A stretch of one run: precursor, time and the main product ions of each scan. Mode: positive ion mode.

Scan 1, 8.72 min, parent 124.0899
# high [above 25% of base peak]
124.0863
# low [below 5%]
83.0589, 84.0483, 107.0620, 116.9717

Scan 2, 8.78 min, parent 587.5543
# high [above 25% of base peak]
587.5475
# mid [5-25%]
80.9485, 82.9459, 107.9665, 185.8873, 190.9001, 216.9193, 226.9523, 243.1470, 284.8080, 299.1437, 300.1361, 316.3222, 352.8028, 585.4763
# low [below 5%]
252.1198, 369.8101, 449.1353

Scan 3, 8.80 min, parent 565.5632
# high [above 25% of base peak]
226.9524, 282.2784, 284.8142, 309.3253, 310.3092, 311.3095, 565.5671
# mid [5-25%]
90.9792, 158.9632, 184.8879, 228.2637, 283.2843, 310.2633, 327.3393, 347.7842, 352.8025, 563.3778, 563.6523

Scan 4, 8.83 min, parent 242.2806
# high [above 25% of base peak]
242.2832
# mid [5-25%]
155.9528, 184.8859
# low [below 5%]
174.9369, 211.8822

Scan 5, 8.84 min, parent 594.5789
# high [above 25% of base peak]
236.2360, 264.2682, 265.2659, 576.5746, 577.5811
# mid [5-25%]
90.9777, 184.8885, 190.8985, 224.0207, 250.1991, 252.2717, 252.8727, 282.2798, 310.3121, 524.5180, 535.4568, 558.5626, 591.4750

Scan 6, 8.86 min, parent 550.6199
# high [above 25% of base peak]
100.0771, 107.9661, 110.1029, 124.9419, 184.8865, 188.1458, 191.0120, 217.0989, 244.8387, 298.3447, 323.8877, 388.8402, 434.8213, 490.0025, 506.9666, 508.4044
# mid [5-25%]
137.1330, 280.2673

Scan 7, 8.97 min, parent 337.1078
# high [above 25% of base peak]
337.1060
# mid [5-25%]
154.0584, 162.8982, 169.0197, 335.1489
# low [below 5%]
140.0706, 237.2174, 262.1962, 297.1668, 313.8752, 319.2224, 335.2063, 335.2661

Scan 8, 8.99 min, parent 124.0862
# high [above 25% of base peak]
124.0873
# low [below 5%]
83.0598, 115.9562

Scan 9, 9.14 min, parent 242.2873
# high [above 25% of base peak]
242.2846
# mid [5-25%]
85.1005, 184.8877
# low [below 5%]
90.9758, 116.9722, 155.0397, 175.0323, 184.0886, 185.1146, 207.8914

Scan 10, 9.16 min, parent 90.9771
# high [above 25% of base peak]
88.0049
# mid [5-25%]
89.0011

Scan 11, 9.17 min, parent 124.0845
# high [above 25% of base peak]
124.0867
# mid [5-25%]
83.0597

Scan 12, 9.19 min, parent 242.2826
# high [above 25% of base peak]
242.2855
# mid [5-25%]
107.9725, 130.9715, 147.1002, 167.1401, 184.0838, 184.8894
# low [below 5%]
145.0922, 187.1016, 202.8992, 203.0796, 228.8948

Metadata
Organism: Homo sapiens
Instrument: impact
Study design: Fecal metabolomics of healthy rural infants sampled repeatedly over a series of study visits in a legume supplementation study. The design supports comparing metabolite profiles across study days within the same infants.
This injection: time: day 0; material: feces; clinical group: healthy; method: C18 reverse phase, ESI positive, Maxis Impact HD; extract: ethanol-water (9:1)
Project: Malawi Legume Study
Repository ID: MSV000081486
